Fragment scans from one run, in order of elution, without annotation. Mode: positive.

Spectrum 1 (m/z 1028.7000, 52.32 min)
(542.5863,1000)  (541.5870,784)  (866.7683,595)  (540.6775,540)
(704.6741,248)  (703.8840,214)  (523.6384,167)  (1010.8254,151)
(524.6490,142)  (865.7417,135)  (864.9222,131)  (522.6371,115)
(702.9626,107)  (701.5375,61)

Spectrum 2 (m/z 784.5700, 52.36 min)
(184.0415,1000)  (185.0263,273)  (207.9614,153)  (697.5386,144)
(577.5472,113)  (262.0245,100)  (186.0427,93)  (599.5990,73)
(686.5864,55)

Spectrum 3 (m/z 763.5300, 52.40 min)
(578.5218,1000)  (184.0730,948)  (185.0766,148)  (577.5176,104)
(665.4567,61)

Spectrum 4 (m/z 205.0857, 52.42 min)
(148.9792,1000)  (187.1160,736)  (188.1493,188)  (163.9478,135)
(161.1483,130)  (135.0909,123)  (145.0457,120)  (159.9969,64)
(105.0893,49)  (97.1365,47)  (83.1146,45)  (137.1596,45)
(121.0676,42)

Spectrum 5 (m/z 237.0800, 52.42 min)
(195.0358,1000)  (116.9679,885)  (134.9784,108)  (237.0829,58)

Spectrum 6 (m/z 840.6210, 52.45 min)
(655.6238,1000)  (822.7278,323)  (184.0658,296)  (782.5542,168)
(709.6317,140)  (654.7814,133)  (781.8638,114)  (227.2318,93)
(657.5503,87)  (656.2451,75)  (823.6998,71)  (699.7717,67)
(309.2874,56)  (502.3630,53)

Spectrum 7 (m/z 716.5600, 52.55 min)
(575.5637,1000)  (184.0545,875)  (574.5894,141)  (573.6993,105)
(698.5797,82)

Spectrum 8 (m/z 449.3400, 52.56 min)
(433.0211,1000)  (431.4328,826)  (290.2027,190)  (291.1623,179)
(289.1159,130)  (142.1042,124)  (413.4725,108)  (373.4340,103)
(309.2486,83)  (141.1270,75)  (389.3401,56)  (391.3952,54)
(308.2177,49)  (323.3222,48)

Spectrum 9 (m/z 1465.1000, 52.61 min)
(732.6690,1000)  (733.6246,518)  (746.6471,143)  (747.6558,79)
(915.7419,53)

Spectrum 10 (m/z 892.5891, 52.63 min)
(874.7032,1000)  (834.4562,450)  (875.8457,201)  (816.7560,173)
(603.6575,167)  (733.1459,153)  (550.7763,140)  (761.6039,136)
(820.7612,131)  (473.3857,114)  (627.5867,112)  (707.6914,98)
(647.7899,94)  (577.5925,86)

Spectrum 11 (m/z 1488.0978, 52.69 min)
(756.6261,1000)  (732.6255,910)  (746.6490,133)  (770.6880,128)
(755.8395,73)  (1429.2225,65)  (939.7805,56)  (915.6895,47)
(754.6199,45)  (733.5851,42)  (757.7013,40)

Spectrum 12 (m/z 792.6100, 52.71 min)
(184.0731,1000)  (146.9816,495)  (587.5021,113)  (185.0772,83)
(95.0852,79)  (609.4850,67)  (124.9992,55)  (401.3574,47)
(270.2166,45)  (106.8900,40)  (347.1580,40)

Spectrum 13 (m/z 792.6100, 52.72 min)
(733.5443,1000)  (774.7029,251)  (607.6630,200)  (609.5536,154)
(734.6118,121)  (605.6718,113)  (606.6498,76)  (651.6516,73)
(184.0703,66)  (754.7618,44)

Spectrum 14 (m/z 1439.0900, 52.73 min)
(732.6403,1000)  (706.6273,904)  (733.6274,524)  (707.6460,449)
(746.6636,130)  (720.6523,123)  (747.6409,77)  (721.6648,72)
(1380.1571,66)  (915.7255,59)  (889.6674,50)  (916.7358,40)

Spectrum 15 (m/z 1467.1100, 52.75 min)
(733.6448,1000)  (734.6055,733)  (732.6057,510)  (735.5837,180)
(747.6156,138)  (748.6050,106)  (746.6161,69)  (916.6981,60)
(917.6997,53)

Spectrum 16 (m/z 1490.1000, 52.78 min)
(757.6276,1000)  (733.6400,780)  (732.6191,698)  (756.6766,695)
(758.6353,377)  (734.6542,276)  (747.6755,139)  (771.6487,123)
(746.6422,112)  (770.6412,92)  (1431.2415,57)  (748.7059,55)
(1430.3556,51)  (940.7184,49)

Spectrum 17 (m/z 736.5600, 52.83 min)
(184.0729,1000)  (186.0773,476)  (185.0766,439)  (187.0807,120)

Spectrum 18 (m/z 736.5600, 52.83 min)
(184.0533,1000)  (186.0301,579)  (185.0131,545)  (187.0184,163)
(693.5449,58)  (595.5059,46)

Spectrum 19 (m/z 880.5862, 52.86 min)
(862.8004,1000)  (734.9290,286)  (735.7430,276)  (822.7938,206)
(871.6000,203)  (820.8621,199)  (603.7802,166)  (863.6526,144)
(844.8215,136)  (695.7321,127)  (604.6287,114)  (556.7296,113)
(837.9326,105)  (821.6116,104)

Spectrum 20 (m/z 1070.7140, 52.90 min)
(584.6414,1000)  (908.7098,389)  (746.6019,242)  (566.6052,177)
(1052.8412,72)  (498.4968,43)

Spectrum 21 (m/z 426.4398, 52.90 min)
(408.4279,1000)  (409.4332,438)  (370.2610,184)  (366.3559,106)
(396.4896,101)  (391.4624,100)  (128.0803,75)  (309.3319,67)
(268.3139,60)  (342.4095,48)

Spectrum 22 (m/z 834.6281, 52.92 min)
(184.0728,1000)  (103.1229,311)  (207.9975,269)  (120.9659,105)
(747.4790,96)  (262.0500,96)  (185.0764,78)  (124.9998,63)
(227.2022,40)

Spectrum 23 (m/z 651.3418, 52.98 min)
(634.3628,1000)  (295.2307,870)  (321.9849,399)  (633.7418,260)
(277.2728,128)  (632.3998,51)

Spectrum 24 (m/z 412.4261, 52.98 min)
(394.4592,1000)  (395.4766,583)  (240.2946,391)  (212.2024,334)
(356.4250,322)  (366.4256,109)  (213.1794,82)  (301.2497,77)
(370.4165,76)  (328.3998,71)  (268.2971,68)  (352.3885,47)

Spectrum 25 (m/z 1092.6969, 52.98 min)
(1092.6990,1000)  (930.6460,588)  (931.6489,132)  (527.1568,41)
(768.5939,28)

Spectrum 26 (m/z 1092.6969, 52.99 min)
(930.7822,1000)  (931.7861,614)

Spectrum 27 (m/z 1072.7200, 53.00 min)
(586.6529,1000)  (585.6667,954)  (910.7319,567)  (584.6878,549)
(748.6685,335)  (747.7781,194)  (909.8794,188)  (1054.9517,149)
(568.6799,126)  (567.6357,116)  (566.7465,100)  (746.8651,66)
(908.5087,45)

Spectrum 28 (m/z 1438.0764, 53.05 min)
(732.6254,1000)  (706.6536,921)  (746.6528,152)  (720.6338,129)
(915.7202,72)  (733.6297,55)  (1379.2101,52)  (705.8748,48)
(889.7717,48)

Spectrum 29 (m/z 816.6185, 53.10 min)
(631.6333,1000)  (798.6919,259)  (630.6550,146)  (629.6281,113)
(184.0522,105)  (757.5889,99)  (632.3760,74)  (799.6387,50)
(758.6145,41)

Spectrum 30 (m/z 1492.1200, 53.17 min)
(759.6255,1000)  (733.6112,845)  (732.5975,757)  (758.6304,648)
(760.6071,352)  (734.6075,291)  (773.6423,146)  (772.6307,115)
(747.6053,113)  (746.6204,90)  (942.7324,70)  (1432.2155,68)
(774.7482,60)  (1433.1709,56)

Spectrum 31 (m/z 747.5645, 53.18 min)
(184.0728,1000)  (185.0766,165)  (198.0885,121)  (186.0772,57)
(124.9995,51)

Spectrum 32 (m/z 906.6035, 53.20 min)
(888.6166,1000)  (889.5681,359)  (848.7302,342)  (287.0216,293)
(846.6084,255)  (847.7717,214)  (871.6211,212)  (826.0955,178)
(843.8101,140)  (870.9297,138)  (646.7039,126)  (754.6372,121)
(890.8397,117)  (636.3489,117)

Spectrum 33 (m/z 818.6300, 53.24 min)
(733.7070,1000)  (732.6954,494)  (800.6835,409)  (760.6873,296)
(633.6924,260)  (759.6584,185)  (758.6490,148)  (801.7620,144)
(518.3133,136)  (184.1312,110)  (631.6803,92)  (564.3201,85)
(635.5527,71)  (632.6284,64)

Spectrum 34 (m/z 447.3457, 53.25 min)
(289.1734,1000)  (141.1221,716)  (431.1711,625)  (307.2187,330)
(99.1104,164)  (148.9932,73)  (429.4511,42)

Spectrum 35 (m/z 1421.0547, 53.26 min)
(184.0726,1000)  (1268.4872,170)  (1233.4686,93)  (114.0370,89)
(1270.5934,87)  (1046.0776,86)  (464.6837,84)  (725.8589,81)
(760.5675,80)  (1367.1700,78)  (1167.6143,76)  (275.9310,74)
(965.8475,69)  (242.0686,69)

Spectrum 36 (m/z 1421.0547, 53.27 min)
(716.6897,1000)  (705.4882,667)  (899.8047,534)  (732.6045,388)
(707.7010,308)  (688.4548,221)  (898.8018,220)  (690.4227,210)
(706.6156,163)  (902.8182,131)  (675.6548,108)  (717.7089,104)
(597.7113,97)  (730.4561,85)

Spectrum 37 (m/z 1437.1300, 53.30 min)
(732.6034,1000)  (915.6523,995)  (705.6669,660)  (746.6094,103)

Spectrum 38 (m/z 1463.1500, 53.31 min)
(732.6627,1000)  (758.6804,869)  (941.7231,693)  (705.7010,429)
(746.6624,181)  (942.7247,85)  (759.6479,72)  (772.7719,63)
(732.0329,53)  (915.7579,48)

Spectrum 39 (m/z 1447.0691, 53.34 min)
(733.6549,1000)  (715.6649,788)  (732.5995,698)  (714.5720,595)
(742.6345,420)  (758.6383,294)  (756.6792,260)  (757.7235,188)
(729.6836,185)  (690.6696,174)  (728.4897,165)  (746.7388,161)
(1187.6082,154)  (1082.5989,144)

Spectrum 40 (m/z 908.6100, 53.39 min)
(891.0073,1000)  (891.8510,958)  (647.6326,735)  (584.7983,728)
(850.9606,727)  (649.6310,605)  (759.6527,575)  (603.5461,567)
(732.7388,543)  (648.6969,477)  (566.5929,474)  (864.7338,450)
(714.7820,420)  (341.0369,410)

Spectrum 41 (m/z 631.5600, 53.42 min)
(346.2859,1000)  (342.4190,789)  (347.2675,593)  (272.2434,428)
(345.3030,390)  (343.3303,382)  (341.3853,345)  (271.2949,337)
(177.1160,299)  (557.6923,293)  (613.6180,245)  (178.1581,204)
(268.2032,200)  (575.7316,189)

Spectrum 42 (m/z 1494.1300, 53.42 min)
(184.0729,1000)  (185.0766,209)  (186.0773,101)  (124.9996,57)

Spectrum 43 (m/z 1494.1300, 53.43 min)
(760.6383,1000)  (734.6297,963)  (759.6447,871)  (733.6433,855)
(761.6526,603)  (735.6306,506)  (732.6636,357)  (758.6707,335)
(774.6768,168)  (773.6459,144)  (748.7177,126)  (762.6400,126)
(1434.2075,114)  (747.6620,114)

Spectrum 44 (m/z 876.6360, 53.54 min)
(184.0730,1000)  (117.1385,335)  (185.0764,102)  (118.1419,94)
(302.0094,61)

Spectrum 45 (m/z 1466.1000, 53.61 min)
(733.6552,1000)  (732.6824,798)  (734.6367,328)  (747.6536,142)
(746.6605,114)  (916.7036,59)  (748.6715,45)  (915.6969,41)

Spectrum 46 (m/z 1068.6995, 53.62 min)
(1050.7644,1000)  (564.5349,223)  (888.7415,127)  (582.7599,68)
(906.7179,49)  (546.6454,46)

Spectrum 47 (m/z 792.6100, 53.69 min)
(184.0248,1000)  (774.7064,136)  (733.6788,108)  (607.7424,51)

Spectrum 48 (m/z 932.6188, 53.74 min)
(914.6991,1000)  (915.7258,964)  (874.7562,747)  (852.0441,555)
(758.6759,537)  (798.1079,486)  (287.0219,463)  (692.5609,376)
(732.7396,355)  (815.7284,347)  (629.7018,315)  (734.9573,310)
(923.3986,278)  (873.7477,275)

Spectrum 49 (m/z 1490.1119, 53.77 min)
(758.5819,1000)  (732.5908,912)  (746.6356,144)  (772.6340,139)
(733.5046,69)  (941.7499,58)  (759.5314,58)  (915.7406,52)
(1431.0757,48)

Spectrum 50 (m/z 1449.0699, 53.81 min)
(915.6387,1000)  (717.6330,805)  (732.6140,608)  (758.6373,363)
(759.6127,281)  (716.7629,227)  (746.6595,132)  (732.0032,113)
(916.7120,81)  (733.5719,78)  (690.6359,73)  (715.6459,67)
(734.6750,65)  (691.4271,57)

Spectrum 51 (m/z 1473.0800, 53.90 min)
(759.6655,1000)  (758.6467,922)  (714.6138,834)  (715.6371,646)
(729.7434,149)  (773.7310,135)  (782.6738,133)  (772.7134,130)
(1414.2086,115)  (728.6689,95)  (941.8552,87)  (781.7245,84)
(898.7047,72)  (783.8165,45)

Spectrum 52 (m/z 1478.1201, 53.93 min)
(758.6260,1000)  (720.6044,906)  (772.6680,144)  (734.6475,126)
(941.6993,64)  (1419.1783,56)  (759.6460,53)  (903.7266,51)

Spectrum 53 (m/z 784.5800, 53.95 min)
(184.0307,1000)  (725.5577,161)  (724.5521,133)  (185.0165,61)

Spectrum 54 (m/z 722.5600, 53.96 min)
(184.0576,1000)  (598.5461,264)  (597.5856,262)  (185.0113,242)
(186.0400,48)

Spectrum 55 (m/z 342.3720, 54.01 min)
(324.3503,1000)  (325.2125,75)  (268.2943,45)  (286.3135,45)

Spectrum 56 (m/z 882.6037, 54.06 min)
(822.6238,1000)  (308.1382,503)  (476.4012,229)  (504.4314,229)
(628.1515,224)  (865.9297,191)  (599.5746,188)  (742.7578,178)
(503.3964,174)  (639.4603,146)  (823.4617,146)  (824.9897,143)
(633.6062,131)  (626.6435,126)

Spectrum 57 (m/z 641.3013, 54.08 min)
(624.2103,1000)  (267.2473,624)  (339.9889,243)  (622.7435,44)

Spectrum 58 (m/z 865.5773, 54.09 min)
(734.7079,1000)  (605.6813,260)  (847.8083,232)  (680.6268,229)
(732.7009,201)  (720.7115,176)  (733.6215,163)  (848.6420,104)
(830.5422,71)  (806.6770,64)  (807.7010,51)  (652.1586,46)
(819.1487,44)  (583.3802,43)

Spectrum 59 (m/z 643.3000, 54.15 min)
(626.3395,1000)  (267.2646,373)  (625.7085,339)  (269.3152,201)
(268.2054,164)  (342.0428,146)  (339.9895,104)  (341.0522,61)

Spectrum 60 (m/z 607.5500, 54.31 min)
(266.2593,1000)  (265.2821,890)  (267.2555,520)  (268.2650,318)
(532.7108,273)  (322.2961,240)  (248.2087,209)  (321.2801,154)
(247.2442,145)  (551.4949,145)  (533.5755,123)  (249.2612,114)
(135.1138,106)  (550.8505,95)

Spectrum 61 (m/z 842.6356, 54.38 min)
(784.6625,1000)  (657.6055,898)  (656.6731,165)  (783.9337,123)
(655.6616,116)  (184.0598,87)  (658.2100,85)  (824.6644,58)

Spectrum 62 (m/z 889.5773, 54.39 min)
(184.0730,1000)  (283.0184,402)  (284.0216,101)  (285.0223,71)
(607.5547,67)

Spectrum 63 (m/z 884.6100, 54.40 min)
(690.6056,1000)  (866.6934,924)  (824.5917,681)  (826.4915,402)
(283.0877,292)  (699.7513,228)  (625.9366,216)  (588.0966,190)
(867.6415,182)  (502.9344,176)  (730.9987,152)  (629.5328,132)
(743.5165,130)  (476.5340,123)

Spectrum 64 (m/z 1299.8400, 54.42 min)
(1008.8439,1000)  (760.7360,542)  (684.8099,289)  (1264.2559,159)
(1282.1394,142)  (1007.1272,141)  (720.5244,115)  (960.5226,107)
(1032.0312,101)  (889.7266,99)  (732.5361,87)  (748.7211,84)
(692.7626,83)  (1266.3789,78)

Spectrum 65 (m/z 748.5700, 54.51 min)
(184.0027,1000)  (184.9811,261)  (185.9913,104)  (624.5742,76)

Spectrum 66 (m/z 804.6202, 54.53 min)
(745.5641,1000)  (619.7286,319)  (184.0840,230)  (621.5596,174)
(746.6310,159)  (786.7156,92)  (397.4471,74)  (605.7213,47)
(663.7080,46)

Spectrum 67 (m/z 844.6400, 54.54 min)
(659.6093,1000)  (682.6934,952)  (786.6823,810)  (759.6453,569)
(826.7797,557)  (784.6075,436)  (785.6832,284)  (464.4329,174)
(657.5892,164)  (184.0305,156)  (504.4282,135)  (758.6488,131)
(562.2959,112)  (564.3204,107)

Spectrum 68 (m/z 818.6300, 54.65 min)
(184.0406,1000)  (633.6434,495)  (800.6996,411)  (759.6042,383)
(605.6853,229)  (760.7107,124)  (631.7333,119)  (758.5854,78)
(632.7156,61)  (635.6014,51)  (801.7109,47)  (784.6647,41)

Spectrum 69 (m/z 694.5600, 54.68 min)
(184.0729,1000)  (185.0766,269)  (186.0773,116)

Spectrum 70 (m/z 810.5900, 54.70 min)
(184.0958,1000)  (185.0649,195)  (751.6198,116)  (723.5461,74)
(625.6249,67)  (186.0583,63)  (207.9982,58)  (603.6801,52)

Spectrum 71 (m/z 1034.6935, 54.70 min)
(264.2681,1000)  (282.2787,138)  (548.5398,118)  (252.2681,115)
(532.5449,71)  (530.5292,65)

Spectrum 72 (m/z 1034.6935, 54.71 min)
(548.5917,1000)  (530.6209,670)  (872.7438,506)  (264.2419,476)
(710.6566,198)  (532.6138,121)

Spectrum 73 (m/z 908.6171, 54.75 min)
(890.7745,1000)  (848.6379,846)  (584.8248,498)  (626.3596,376)
(891.7966,324)  (504.4630,285)  (849.7253,284)  (873.6078,203)
(502.4436,198)  (742.8112,189)  (807.7336,179)  (723.7825,163)
(629.5723,145)  (796.8612,141)

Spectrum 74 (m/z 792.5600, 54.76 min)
(607.6383,1000)  (606.6827,188)  (605.6678,127)  (184.0648,46)

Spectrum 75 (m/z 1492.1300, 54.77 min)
(746.6726,1000)  (760.6689,149)  (759.6814,116)  (758.6571,94)
(733.6549,83)  (732.6718,78)  (929.7894,61)

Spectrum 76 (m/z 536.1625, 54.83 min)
(299.0614,1000)  (281.0508,594)  (149.0447,521)  (415.0361,468)
(344.9762,229)  (167.0552,184)  (359.0283,142)  (223.0634,105)
(221.0841,102)  (341.0174,79)  (239.0952,59)  (184.0732,56)
(239.2369,53)  (267.2677,51)

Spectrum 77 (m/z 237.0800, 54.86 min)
(195.0360,1000)  (116.9680,525)  (237.0829,161)  (134.9785,87)

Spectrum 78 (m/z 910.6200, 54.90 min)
(716.6819,1000)  (651.5264,579)  (892.7433,218)  (852.7123,173)
(850.7025,163)  (283.1126,159)  (603.7239,88)  (893.9000,75)
(769.6779,64)  (629.5554,59)  (725.6735,50)  (847.6852,49)
(875.7479,46)  (605.6305,44)

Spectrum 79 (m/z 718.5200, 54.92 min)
(576.6757,1000)  (184.1018,584)  (577.5091,536)  (575.9218,176)
(185.0447,63)

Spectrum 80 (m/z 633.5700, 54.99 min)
(348.3584,1000)  (292.2975,699)  (349.3302,673)  (291.2814,544)
(559.6218,540)  (347.3590,452)  (293.2790,364)  (267.3338,301)
(615.6179,269)  (268.2500,208)  (274.3101,166)  (577.7160,160)
(264.3129,130)  (269.3075,116)

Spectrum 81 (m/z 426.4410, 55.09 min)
(408.4404,1000)  (409.3613,753)  (328.3134,130)  (259.2170,128)
(327.3123,110)  (338.7591,107)  (385.4579,94)  (309.1631,69)
(300.3272,60)  (391.1743,58)  (272.3239,57)  (366.3477,55)
(367.4400,50)  (392.4738,48)

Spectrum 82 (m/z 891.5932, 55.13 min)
(631.7157,1000)  (760.7228,209)  (873.7711,184)  (774.7079,100)
(583.3868,85)  (607.4387,72)  (759.5233,54)  (625.5186,52)
(855.8193,51)  (790.7684,50)  (746.9055,45)  (365.3958,42)

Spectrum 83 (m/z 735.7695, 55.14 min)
(369.3914,1000)  (368.3879,893)  (184.0729,544)  (185.0766,110)
(186.0773,63)

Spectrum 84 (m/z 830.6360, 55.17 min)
(771.6014,1000)  (645.6644,612)  (184.0411,389)  (812.7419,262)
(647.6761,176)  (743.6718,165)  (772.7189,111)  (668.7445,101)
(397.4219,90)  (770.7321,81)  (644.7307,79)  (813.9008,75)
(548.3749,45)  (631.6367,41)

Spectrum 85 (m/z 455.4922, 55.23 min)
(395.4740,1000)  (437.4624,801)  (420.4172,653)  (438.4482,618)
(218.1309,251)  (339.4106,155)  (201.1545,152)  (203.2374,106)
(381.3400,86)  (399.3233,83)  (397.4786,63)  (394.4671,60)
(256.2739,49)  (396.7381,45)

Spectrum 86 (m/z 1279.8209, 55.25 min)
(988.8527,1000)  (1263.0123,294)  (988.0758,200)  (1054.5272,175)
(989.7469,150)  (418.4406,86)  (571.6387,59)  (1086.8457,58)
(1093.7246,51)  (1261.7562,45)

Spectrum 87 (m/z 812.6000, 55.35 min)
(184.0268,1000)  (627.5889,960)  (725.5753,769)  (605.6171,690)
(207.9442,580)  (185.0018,298)  (714.6526,254)  (186.0028,125)
(454.2697,40)

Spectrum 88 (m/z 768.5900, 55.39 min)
(627.5990,1000)  (184.0540,689)  (709.5089,174)  (626.6531,148)
(625.6008,72)

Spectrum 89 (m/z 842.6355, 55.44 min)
(657.6517,1000)  (784.5682,255)  (656.6508,150)  (655.6403,82)

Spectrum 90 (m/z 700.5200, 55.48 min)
(365.2913,1000)  (364.2834,703)  (366.2516,519)  (682.5886,350)
(336.2776,226)  (337.2800,166)  (335.2728,155)  (391.3083,139)
(681.6164,94)  (390.3101,90)  (392.2968,80)

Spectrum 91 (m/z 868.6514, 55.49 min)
(810.7220,1000)  (683.7594,580)  (850.7632,364)  (584.3087,245)
(184.0941,206)  (682.7262,106)  (809.7864,103)  (851.7307,103)
(808.6940,101)  (603.8077,77)  (781.6329,61)  (504.4591,56)
(736.9370,44)  (681.6580,41)

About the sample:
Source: Homo sapiens
MS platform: LTQ Orbitrap Velos
This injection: method: lipidomics, positive mode, LTQ Orbitrap Velos, HSS T3 column; treatment: icMERS-CoV infection; time: 0 h; extract: MPLEx chloroform/methanol, organic phase; material: primary human airway epithelial cells
Study: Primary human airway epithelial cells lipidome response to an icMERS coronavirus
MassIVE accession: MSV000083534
